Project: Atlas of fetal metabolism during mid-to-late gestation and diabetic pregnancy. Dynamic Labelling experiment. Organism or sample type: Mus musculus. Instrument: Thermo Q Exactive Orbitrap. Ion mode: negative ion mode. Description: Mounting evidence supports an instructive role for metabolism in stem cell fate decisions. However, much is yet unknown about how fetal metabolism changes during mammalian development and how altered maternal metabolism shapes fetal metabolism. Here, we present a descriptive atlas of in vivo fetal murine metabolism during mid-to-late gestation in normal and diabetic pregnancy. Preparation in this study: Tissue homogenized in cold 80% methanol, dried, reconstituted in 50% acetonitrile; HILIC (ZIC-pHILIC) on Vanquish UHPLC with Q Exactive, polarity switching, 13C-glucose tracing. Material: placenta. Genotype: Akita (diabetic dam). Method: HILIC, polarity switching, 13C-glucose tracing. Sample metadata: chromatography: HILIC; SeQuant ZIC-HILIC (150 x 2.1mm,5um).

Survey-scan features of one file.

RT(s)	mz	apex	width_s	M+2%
446	301.9644	2.5e4	26	-
446	374.7713	2.3e4	16	-
446	429.8339	1.4e4	16	-
446	96.9710	1.3e4	16	-
450	310.9924	1.1e5	13	-
450	342.8236	8.4e4	27	-
450	316.0328	7.4e4	37	-
450	295.0185	7.2e4	10	-
450	358.7976	6.4e4	23	-
450	382.0984	5.4e4	13	-
450	398.7898	4.3e4	23	-
450	275.9797	3.5e4	23	-
450	144.0761	3.0e4	13	-
450	414.7637	3.0e4	19	-
450	215.0446	2.8e4	19	-
450	285.8527	2.6e4	23	-
450	278.8506	2.2e4	23	-
450	360.7957	2.0e4	20	-
450	480.7351	1.9e4	23	-
450	241.2159	1.7e4	530	-
450	320.8419	1.6e4	16	-
453	152.0101	8.3e4	29	-
453	115.0488	7.0e4	13	-
453	260.0058	5.3e4	26	-
453	144.9738	5.3e4	43	-
453	118.9499	3.8e4	23	-
453	190.0164	3.6e4	13	-
453	250.0919	3.3e4	16	-
453	148.0597	2.3e4	13	-
453	269.8788	2.3e4	31	-
453	344.8215	2.0e4	24	-
453	152.9344	1.9e4	16	-
453	96.9648	1.5e4	27	-
456	291.9230	7.2e4	26	-
456	95.9602	6.0e4	26	-
456	275.9490	5.8e4	14	-
456	306.0483	3.9e4	17	-
456	331.9153	3.3e4	14	-
456	347.8889	2.7e4	19	-
456	180.9502	2.5e4	24	-
456	136.9605	1.9e4	23	-
456	274.0323	1.5e4	14	-
456	381.2013	1.4e4	44	-
460	480.1811	5.6e4	21	-
460	316.1133	5.2e4	24	-
460	194.0030	5.0e4	14	-
460	252.0374	2.6e4	21	-
460	464.7612	2.4e4	20	-
460	356.1058	2.1e4	17	-
460	327.9356	1.6e4	14	-
463	260.8785	1.3e5	34	-
463	174.0149	1.2e5	24	-
463	212.0428	5.9e4	18	-
463	239.0151	5.5e4	27	-
463	382.8159	4.3e4	27	-
463	308.0974	3.6e4	28	-
463	448.7872	2.5e4	24	-
463	258.0582	2.5e4	14	-
463	296.0849	2.2e4	14	-
463	262.8767	1.8e4	21	-
463	329.0287	1.4e4	17	-
463	309.8711	1.3e4	18	-
463	181.0702	1.3e4	24	-
463	328.8478	1.2e4	17	-
467	210.9998	1.9e5	28	-
467	196.0687	1.1e5	14	-
467	326.8500	9.6e4	27	-
467	253.0487	7.6e4	27	-
467	580.0431	6.2e4	17	-
467	561.0712	4.7e4	17	-
467	366.8420	4.6e4	27	-
467	178.9324	4.3e4	40	-
467	498.0410	3.7e4	17	-
467	596.0170	3.4e4	14	-
467	432.8132	3.1e4	21	-
467	120.0109	2.3e4	14	-
467	206.9099	2.0e4	31	-
467	241.0914	1.7e4	14	-
467	125.0956	1.1e4	17	-
470	416.0246	1.5e5	20	-
470	525.0530	1.5e5	17	-
470	150.0326	1.3e5	14	-
470	244.9044	1.3e5	31	-
470	268.0849	8.6e4	17	-
470	103.0385	7.7e4	30	-
470	171.0395	7.0e4	20	-
470	310.8763	6.6e4	24	-
470	571.0793	6.5e4	17	-
470	173.0915	5.4e4	17	-
470	461.9467	3.4e4	14	-
470	348.1394	2.6e4	14	-
470	132.9218	2.6e4	44	-
470	483.9288	2.6e4	14	-
470	126.0015	2.0e4	17	-
470	192.9892	1.9e4	41	-
470	187.9328	1.2e4	18	-
470	205.1583	1.1e4	24	-
474	258.0372	1.2e5	21	-
474	73.0280	1.2e5	27	-
474	360.9828	1.1e5	17	-
474	188.9377	7.4e4	31	-
474	366.9907	7.1e4	17	-
474	280.0213	6.7e4	21	-
474	382.9647	5.1e4	13	-
474	648.1964	4.2e4	20	-
474	445.9725	4.2e4	17	-
474	530.1031	3.0e4	14	-
474	350.8684	2.8e4	24	-
474	206.9485	2.6e4	31	-
474	144.0438	2.4e4	57	-
474	459.9879	2.2e4	14	-
474	253.9049	2.0e4	17	-
474	230.0209	1.9e4	24	-
474	184.9664	1.9e4	35	-
474	132.0650	1.7e4	14	-
474	134.9715	1.5e4	28	-
474	221.1533	1.4e4	41	-
474	166.9558	1.2e4	14	-
474	224.0815	1.1e4	21	-
477	210.0271	1.4e5	21	-
477	426.1598	6.9e4	17	-
477	162.9587	6.5e4	27	-
477	326.0369	5.8e4	17	-
477	232.0092	4.9e4	13	-
477	173.9559	3.9e4	27	-
477	246.1447	3.3e4	21	-
477	339.0774	3.1e4	21	-
477	155.9452	3.1e4	20	-
477	174.9531	2.7e4	31	-
477	199.0541	2.4e4	27	-
477	294.9025	2.0e4	20	-
477	198.9528	1.8e4	31	-
477	236.1039	1.3e4	54	-
477	118.0074	1.2e4	20	-
480	650.0351	1.4e5	13	-
480	644.0270	1.4e5	17	-
480	341.1071	1.2e5	30	-
480	282.0372	1.1e5	17	-
480	305.5422	8.9e4	17	-
480	243.0472	7.9e4	27	-
480	455.1519	7.6e4	17	-
480	228.9305	7.6e4	24	-
480	232.9233	5.7e4	21	-
480	404.1025	5.0e4	20	-
480	396.0786	3.6e4	17	-
480	343.1232	3.3e4	20	-
480	353.1474	3.0e4	50	-
480	196.0439	1.9e4	21	-
480	199.0598	1.3e4	31	-
484	290.0869	1.5e5	20	-
484	377.0838	1.5e5	17	31
484	221.0652	1.3e5	27	-
484	427.0401	1.1e5	17	-
484	611.0876	9.3e4	23	-
484	396.1127	8.1e4	23	-
484	635.1191	6.8e4	13	-
484	194.9043	5.3e4	34	-
484	275.0435	4.6e4	20	-
484	588.0724	4.5e4	20	-
484	122.0231	3.5e4	30	-
484	337.0763	3.2e4	17	-
484	323.0432	3.1e4	17	-
484	305.0405	2.7e4	17	-
484	281.0866	2.3e4	24	-
484	166.0130	1.7e4	21	-
484	278.0505	1.6e4	17	-
487	168.9891	1.2e5	23	-
487	267.9568	9.1e4	17	-
487	202.0706	7.2e4	27	-
487	791.0539	7.2e4	13	-
487	210.9852	6.5e4	20	-
487	283.9307	6.1e4	20	-
487	217.9587	5.8e4	17	-
487	239.0329	5.5e4	24	-
487	401.0039	5.3e4	14	-
487	616.1465	5.1e4	17	-
487	251.0023	4.5e4	10	-
487	171.9990	4.2e4	23	-
487	307.9492	3.4e4	13	-
487	80.0102	3.4e4	169	-
487	329.0540	2.6e4	20	-
487	208.9331	2.5e4	13	-
487	178.0705	1.5e4	13	-
487	114.9566	1.4e4	771	-
487	201.0754	1.3e4	44	-
491	466.0115	1.6e5	17	-
491	260.0876	1.5e5	20	-
491	263.9408	1.3e5	20	-
491	201.9847	1.3e5	20	-
491	198.0521	1.3e5	17	-
491	318.9852	1.1e5	17	-
491	769.0721	1.1e5	17	-
491	346.9749	9.9e4	13	-
491	177.9661	9.3e4	23	-
491	140.0699	6.0e4	30	-
491	362.9491	5.5e4	13	-
491	281.9513	5.4e4	20	-
491	201.0502	5.2e4	20	-
491	279.9146	5.0e4	17	-
491	324.9932	3.8e4	13	-
491	306.9877	3.6e4	17	-
491	386.9673	3.4e4	20	-
491	392.0111	3.1e4	17	-
491	276.0823	2.8e4	13	-
491	331.0701	2.4e4	20	-
491	294.0815	2.1e4	13	-
491	227.9640	1.9e4	13	-
491	189.0755	1.9e4	54	-
491	347.1275	1.8e4	17	-
491	158.1250	1.7e4	922	-
491	141.0905	1.7e4	929	-
491	215.0546	1.5e4	23	-
491	131.0697	1.5e4	51	-
494	448.0019	1.6e5	20	-
494	444.0297	1.5e5	17	-
494	180.0027	1.5e5	20	-
494	351.0979	1.3e5	20	-
494	589.0202	8.9e4	13	-
494	290.9663	7.4e4	17	-
494	340.9956	7.4e4	13	-
494	246.0719	6.4e4	17	-
494	467.0882	3.9e4	13	-
494	148.0420	3.5e4	20	-
494	426.0502	3.4e4	13	-
494	228.0612	3.4e4	17	-
494	270.9669	3.0e4	13	-
494	497.0993	2.8e4	13	-
494	431.0364	2.5e4	13	-
494	397.1277	2.4e4	19	-
494	228.0264	2.4e4	23	-
494	187.0961	2.1e4	912	-
494	94.9822	1.9e4	67	-
494	281.2473	1.6e4	317	-
497	422.9698	1.4e5	16	-
497	221.0587	1.3e5	17	-
497	439.0833	1.3e5	13	-
497	297.9541	1.1e5	13	-
497	241.9587	1.0e5	20	-
497	275.9432	8.9e4	13	-
497	141.0073	7.1e4	20	-
497	246.9904	7.1e4	16	-
497	291.0822	6.9e4	13	-
497	261.0061	6.0e4	13	-
497	231.0259	4.9e4	19	-
497	448.1108	4.3e4	27	-
497	494.1659	4.2e4	20	-
497	292.0662	3.9e4	20	-
497	163.0232	3.8e4	20	-
497	123.9004	3.0e4	155	-
497	368.0496	2.9e4	13	-
500	232.0205	1.8e5	20	-
500	266.0869	1.2e5	19	-
500	326.9872	1.2e5	16	-
500	622.0657	1.1e5	20	-
500	140.9157	1.1e5	23	-
500	302.0632	1.0e5	16	-
500	138.9784	7.3e4	30	-
500	520.9457	6.4e4	13	-
500	335.9640	5.6e4	13	-
500	545.9779	4.6e4	13	-
500	308.0834	4.4e4	16	-
500	279.9435	4.1e4	13	-
500	234.0272	4.0e4	16	-
500	280.0120	3.3e4	36	-
500	364.0633	3.3e4	13	-
500	395.9014	3.2e4	16	-
500	361.9172	3.2e4	13	-
500	96.9708	3.1e4	29	-
500	270.0277	2.4e4	63	-
500	310.5293	2.3e4	13	-
500	96.9582	1.7e4	20	-
500	319.9069	1.6e4	13	-
500	239.0583	1.4e4	23	-
504	379.9275	1.4e5	20	-
504	71.0122	1.2e5	10	-
504	96.9643	7.2e4	20	-
504	477.9040	7.0e4	20	-
504	499.8859	5.4e4	23	-
504	260.1235	4.5e4	16	-
504	455.9221	4.4e4	23	-
504	78.9556	3.9e4	23	-
504	303.9331	3.9e4	39	-
504	401.9093	3.3e4	16	-
504	273.1557	3.2e4	13	-
504	597.8622	3.1e4	20	-
504	96.9635	2.9e4	23	-
504	208.0270	2.7e4	13	-
504	399.9019	2.6e4	13	-
504	694.9172	2.3e4	13	-
507	275.0205	1.7e5	10	-
507	238.9755	1.0e5	10	-
507	420.0194	8.2e4	20	-
507	276.0237	7.2e4	10	-
507	185.0747	6.2e4	33	-
507	252.9718	5.9e4	19	-
507	72.9916	5.7e4	23	-
507	316.9526	3.8e4	19	-
507	229.0921	3.2e4	23	-
507	274.0241	3.1e4	16	-
507	308.9905	3.0e4	19	-
507	344.0246	2.9e4	13	-
507	619.8438	2.4e4	17	-
507	521.8675	1.9e4	19	-
507	312.1705	1.7e4	108	-
507	230.9896	1.5e4	16	-
510	434.8619	1.7e5	16	-
510	189.0501	1.6e5	23	-
510	308.0560	1.4e5	36	-
510	356.9975	1.4e5	16	-
510	158.9236	1.4e5	23	-
510	136.9605	1.3e5	33	-
510	412.8802	1.2e5	13	-
510	334.8780	1.0e5	13	-
510	313.1698	9.1e4	16	-
510	318.8751	8.4e4	26	-
510	451.1239	8.3e4	23	-
510	554.8201	7.9e4	16	-
510	532.8381	7.6e4	16	-
510	196.8933	7.0e4	20	-
510	232.1288	6.6e4	16	-
510	220.8823	6.2e4	20	-
510	372.1157	5.7e4	13	-
510	575.8799	5.3e4	20	-
510	356.8596	5.3e4	19	-
510	232.9008	5.3e4	23	-
510	296.1212	4.6e4	16	-
510	352.8594	4.2e4	23	-
510	330.8777	4.1e4	20	-
510	254.9354	4.1e4	13	-
510	445.0167	4.1e4	20	-
510	180.8983	3.9e4	17	-
510	178.8826	3.6e4	20	-
510	450.8360	3.4e4	20	-
510	133.0056	3.3e4	26	-
510	652.7968	3.2e4	13	-
510	472.8175	3.0e4	19	-
510	255.0738	3.0e4	13	-
510	673.8560	3.0e4	13	-
510	276.8937	2.9e4	33	-
510	442.0011	2.8e4	17	-
510	476.8181	2.5e4	13	-
510	476.9557	2.5e4	13	-
510	272.9461	2.4e4	16	-
510	196.9491	2.2e4	17	-
510	144.1094	1.5e4	70	-
513	423.0201	1.4e5	10	-
513	133.0071	1.1e5	23	-
513	456.8439	1.0e5	19	-
513	220.8983	9.8e4	36	-
513	378.9793	6.5e4	19	-
513	336.0600	4.7e4	13	-
513	202.1182	4.6e4	19	-
513	576.8018	4.4e4	19	-
513	582.1194	4.4e4	16	-
513	340.8568	3.4e4	26	-
513	280.0668	3.2e4	16	-
513	387.1156	3.0e4	16	-
513	662.9862	2.9e4	13	-
513	236.8723	2.8e4	33	-
513	454.8363	2.4e4	13	-
513	269.2474	1.5e4	773	-
513	250.1436	1.4e4	820	-
517	349.0199	1.5e5	16	-
517	238.9090	7.7e4	40	-
517	154.9945	4.0e4	19	-
517	565.0086	3.6e4	13	-
517	126.0016	2.9e4	23	-
517	610.1624	2.8e4	13	-
517	174.9164	2.2e4	61	-
517	498.9375	1.8e4	13	-
517	117.0541	1.4e4	74	-
517	122.0338	1.4e4	26	-
520	260.8911	1.1e5	50	-
520	158.9424	7.0e4	82	-
520	467.0319	6.9e4	16	-
520	263.0345	6.5e4	29	-
520	306.0828	5.7e4	13	-
520	264.0380	5.3e4	23	-
520	782.1401	3.6e4	16	-
520	276.8650	3.1e4	36	-
520	396.8520	3.0e4	29	-
520	167.9428	2.5e4	75	-
520	380.8491	2.4e4	33	-
520	115.0063	2.3e4	13	-
520	298.8758	2.2e4	44	-
520	316.8572	1.5e4	16	-
523	236.9866	1.7e5	16	-
523	504.0816	1.4e5	16	-
523	314.9638	1.1e5	13	-
523	143.0445	5.0e4	16	-
523	235.9903	4.2e4	16	-
523	358.8676	3.8e4	33	-
523	478.8261	3.3e4	23	-
523	296.0550	3.2e4	13	-
523	295.0515	2.9e4	13	-
523	602.0581	2.6e4	13	-
523	177.0324	2.6e4	13	-
523	428.0138	1.7e4	16	-
523	721.0945	1.4e4	20	-
526	601.1356	1.7e5	27	-
